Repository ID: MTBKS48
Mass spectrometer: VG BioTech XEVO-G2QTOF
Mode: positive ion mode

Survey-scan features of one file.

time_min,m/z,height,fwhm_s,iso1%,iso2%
0.80,626.695,1.7e3,2,-,-
0.80,546.730,1.3e3,2,-,-
0.81,290.848,3.2e4,3,-,-
0.81,292.847,1.0e4,3,4,14
0.81,189.161,2.0e3,3,12,-
0.81,206.887,3.0e4,2,-,-
0.81,208.885,7.2e3,2,4,-
0.81,460.770,5.6e3,2,7,-
0.81,712.653,1.1e3,2,-,-
0.81,542.732,9.1e3,2,8,-
0.81,794.615,1.5e3,2,15,-
0.82,418.954,3.2e3,2,-,-
0.82,334.993,2.1e3,2,10,21
0.82,231.989,2.0e3,3,8,18
0.82,586.877,1.4e3,1,-,-
0.82,251.032,1.3e4,2,8,17
0.82,349.885,3.1e3,1,-,-
0.82,319.874,1.5e3,1,-,-
0.82,544.817,1.1e3,1,-,-
0.82,265.924,2.6e3,1,-,-
0.82,376.895,1.9e3,1,-,-
0.82,601.770,1.6e3,1,-,-
0.82,460.857,1.2e3,1,12,-
0.83,292.935,4.2e3,1,7,26
0.83,151.952,1.6e3,1,-,-
0.83,517.805,1.6e3,1,-,-
0.83,351.884,1.3e3,1,-,-
0.83,181.962,9.6e3,1,5,18
0.83,306.951,1.8e3,1,-,-
0.83,390.910,1.6e3,1,-,-
0.83,208.973,1.6e4,2,6,18
0.83,421.039,1.3e3,1,-,-
0.83,351.972,3.8e3,1,-,-
0.83,324.962,1.2e3,1,-,-
0.84,196.049,1.4e3,2,12,-
0.84,378.982,3.6e3,1,-,-
0.84,365.986,2.9e3,1,12,20
0.84,435.056,1.2e3,1,-,-
0.84,222.989,1.7e4,1,7,19
0.84,392.998,5.9e3,1,-,-
0.84,394.995,1.4e3,1,-,-
0.84,266.161,1.3e3,3,-,-
0.84,213.075,3.8e3,1,-,-
0.84,407.013,3.2e3,1,-,-
0.84,158.093,2.9e3,2,9,-
0.84,291.975,1.1e3,1,-,-
0.84,175.120,3.6e4,2,11,1
0.84,116.071,1.7e3,2,8,-
0.85,212.853,1.9e3,2,-,-
0.85,167.023,1.8e3,2,-,-
0.85,104.107,1.7e4,3,8,-
0.85,185.033,9.3e3,2,9,8
0.85,222.030,2.5e3,2,10,-
0.85,156.077,1.7e3,1,-,-
0.85,286.140,1.4e3,2,-,-
0.85,304.151,1.3e3,2,-,-
0.86,184.074,5.6e3,2,-,-
0.86,236.992,1.6e3,2,-,-
0.86,296.067,1.4e4,3,-,-
0.86,236.995,1.3e3,1,-,-
0.86,373.029,1.2e3,3,-,-
0.86,147.077,2.5e4,2,7,1
0.86,84.045,5.0e3,2,7,-
0.86,130.050,6.7e4,2,7,-
0.86,120.066,1.5e3,2,-,-
0.86,277.142,1.4e3,1,-,-
0.86,432.001,1.2e3,2,-,-
0.86,174.897,2.6e3,3,-,-
0.86,297.072,1.9e3,3,-,-
0.86,293.147,1.4e3,1,-,-
0.86,298.066,1.3e3,3,-,-
0.87,258.111,2.7e4,2,12,2
0.87,148.061,7.7e3,5,-,-
0.87,102.055,1.7e3,2,-,-
0.88,176.103,1.3e3,2,-,-
0.89,259.114,1.8e3,1,-,-
0.89,159.077,3.0e3,3,-,-
0.91,144.048,1.5e3,2,-,-
0.91,173.021,1.2e3,2,-,-
0.91,397.073,1.3e3,2,-,-
0.91,247.059,2.0e3,2,-,-
0.92,122.072,2.5e3,3,-,-
0.92,98.985,1.2e3,2,-,-
0.92,133.060,2.8e3,2,-,-
0.93,265.113,2.9e3,3,-,-
0.93,343.115,3.4e3,1,-,-
0.93,299.123,2.0e3,1,-,-
0.93,138.055,2.3e3,2,-,-
0.93,455.117,2.2e3,1,-,-
0.93,328.117,1.7e3,1,-,-
0.93,342.134,4.4e3,1,-,-
0.93,299.127,2.4e3,2,-,-
0.93,429.072,1.2e3,1,20,27
0.94,234.021,1.1e4,1,7,17
0.94,429.079,1.2e3,1,-,-
0.94,391.121,1.9e4,1,16,12
0.94,191.103,5.1e3,1,11,2
0.94,343.119,3.8e3,2,-,-
0.94,196.064,1.4e5,3,9,6
0.94,203.151,1.1e3,1,-,-
